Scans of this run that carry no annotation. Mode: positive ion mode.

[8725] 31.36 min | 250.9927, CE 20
196.972 523
223.983 830
241.994 999
250.995 421

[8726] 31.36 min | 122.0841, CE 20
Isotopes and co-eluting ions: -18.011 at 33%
122.101 999

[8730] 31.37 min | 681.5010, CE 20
607.403 265
663.465 999
664.467 522
665.469 141

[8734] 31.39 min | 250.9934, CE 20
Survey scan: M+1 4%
196.971 626
223.983 969
241.994 999
250.994 527

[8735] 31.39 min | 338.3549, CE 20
338.349 999

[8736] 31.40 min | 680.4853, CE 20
607.405 146
663.463 999
664.469 440
665.473 94

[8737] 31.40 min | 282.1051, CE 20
265.007 999

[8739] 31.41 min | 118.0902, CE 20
72.084 999

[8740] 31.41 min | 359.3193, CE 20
163.080 999

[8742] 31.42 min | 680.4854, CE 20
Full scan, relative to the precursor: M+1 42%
607.401 186
663.466 999
664.464 466
665.473 153

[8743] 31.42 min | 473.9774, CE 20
464.963 999

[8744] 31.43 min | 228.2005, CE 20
67.057 999
69.074 713
95.090 899
109.106 717

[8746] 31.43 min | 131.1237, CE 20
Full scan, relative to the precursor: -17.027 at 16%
86.100 999
89.075 315
131.122 382

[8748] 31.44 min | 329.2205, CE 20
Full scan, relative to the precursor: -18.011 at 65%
91.059 999

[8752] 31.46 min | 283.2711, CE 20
73.032 999

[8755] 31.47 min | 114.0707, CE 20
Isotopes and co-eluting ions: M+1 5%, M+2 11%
70.068 999
114.071 754

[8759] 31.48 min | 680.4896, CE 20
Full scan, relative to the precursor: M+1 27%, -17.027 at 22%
607.403 213
663.466 999
664.464 342
665.476 135

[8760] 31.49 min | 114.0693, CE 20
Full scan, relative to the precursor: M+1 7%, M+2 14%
70.070 614
114.072 999

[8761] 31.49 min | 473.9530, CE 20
464.969 999

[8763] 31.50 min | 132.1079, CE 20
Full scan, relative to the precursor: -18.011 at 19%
86.100 999

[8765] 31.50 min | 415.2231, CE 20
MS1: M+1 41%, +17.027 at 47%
119.091 999

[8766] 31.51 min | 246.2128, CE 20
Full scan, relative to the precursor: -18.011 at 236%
246.214 999

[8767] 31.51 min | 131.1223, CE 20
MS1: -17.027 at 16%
86.101 999
131.121 362

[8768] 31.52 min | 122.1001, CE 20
122.102 999

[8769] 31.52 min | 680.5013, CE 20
607.402 212
608.407 101
663.465 999
664.467 518

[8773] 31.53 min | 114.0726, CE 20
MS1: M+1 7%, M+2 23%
70.069 701
114.071 999

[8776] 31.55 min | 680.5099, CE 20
607.398 271
608.409 131
663.462 999
664.471 455

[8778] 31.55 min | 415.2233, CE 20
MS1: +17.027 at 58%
119.090 999

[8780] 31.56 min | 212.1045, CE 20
89.063 763
212.102 999

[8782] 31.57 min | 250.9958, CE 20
196.972 539
223.983 864
241.993 999
250.995 377

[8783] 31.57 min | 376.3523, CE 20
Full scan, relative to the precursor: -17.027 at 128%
341.313 999

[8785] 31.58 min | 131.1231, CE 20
86.100 999
89.075 239

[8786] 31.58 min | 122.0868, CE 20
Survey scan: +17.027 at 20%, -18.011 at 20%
122.102 999

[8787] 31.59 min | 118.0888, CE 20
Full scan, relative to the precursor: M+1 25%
72.084 999

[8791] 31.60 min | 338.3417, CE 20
83.089 792
90.058 999

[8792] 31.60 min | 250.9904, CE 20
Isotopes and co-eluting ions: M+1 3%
196.972 752
223.983 999
241.994 840

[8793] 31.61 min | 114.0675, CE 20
70.069 999

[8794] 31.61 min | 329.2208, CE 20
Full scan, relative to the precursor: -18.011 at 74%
91.058 999
149.029 544
329.221 421

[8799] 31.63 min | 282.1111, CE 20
265.009 992
282.109 999

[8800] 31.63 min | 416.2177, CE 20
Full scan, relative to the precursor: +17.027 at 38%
119.090 999

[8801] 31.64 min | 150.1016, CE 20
150.097 999

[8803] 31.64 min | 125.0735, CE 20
125.076 999

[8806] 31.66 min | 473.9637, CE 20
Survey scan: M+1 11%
464.962 999
473.967 950

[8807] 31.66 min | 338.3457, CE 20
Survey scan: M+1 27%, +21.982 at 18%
90.059 999

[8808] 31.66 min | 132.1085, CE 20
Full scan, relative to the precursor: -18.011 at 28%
86.100 999

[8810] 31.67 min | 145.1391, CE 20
98.101 999

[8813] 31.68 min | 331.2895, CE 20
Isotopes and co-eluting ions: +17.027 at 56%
91.058 999
149.027 377

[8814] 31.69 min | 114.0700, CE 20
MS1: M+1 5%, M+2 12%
70.068 704
114.071 999

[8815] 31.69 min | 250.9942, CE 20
196.972 569
223.983 633
241.994 999
250.994 402

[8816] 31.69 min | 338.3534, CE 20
338.350 999

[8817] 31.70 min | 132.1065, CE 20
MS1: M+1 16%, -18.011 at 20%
86.100 999

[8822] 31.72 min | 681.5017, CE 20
607.398 217
663.464 999
664.467 518

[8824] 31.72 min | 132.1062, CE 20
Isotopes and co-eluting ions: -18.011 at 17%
86.100 999
89.075 297

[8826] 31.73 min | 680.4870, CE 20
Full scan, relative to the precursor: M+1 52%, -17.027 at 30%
607.401 170
663.466 999
664.468 494
665.469 183

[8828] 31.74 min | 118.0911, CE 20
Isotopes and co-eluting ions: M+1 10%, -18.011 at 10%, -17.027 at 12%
72.085 999

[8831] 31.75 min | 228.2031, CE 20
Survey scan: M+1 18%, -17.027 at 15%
81.074 579
95.089 999
109.106 572

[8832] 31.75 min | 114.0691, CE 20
70.069 999

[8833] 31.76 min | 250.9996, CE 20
196.973 837
223.983 999
241.994 986

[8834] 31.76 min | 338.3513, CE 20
90.058 639
338.352 999

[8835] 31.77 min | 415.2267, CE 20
119.090 999
135.085 279

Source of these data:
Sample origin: Homo sapiens
MS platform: Bruker Impact II QqTOF
Study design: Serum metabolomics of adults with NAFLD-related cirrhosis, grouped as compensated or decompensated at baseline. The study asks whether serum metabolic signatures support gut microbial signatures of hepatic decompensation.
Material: serum
Method: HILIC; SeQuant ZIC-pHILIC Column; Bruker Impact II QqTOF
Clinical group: compensated NAFLD-related cirrhosis
This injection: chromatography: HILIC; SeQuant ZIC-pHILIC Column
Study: Cirrhosis-related metabolomics study
Accession: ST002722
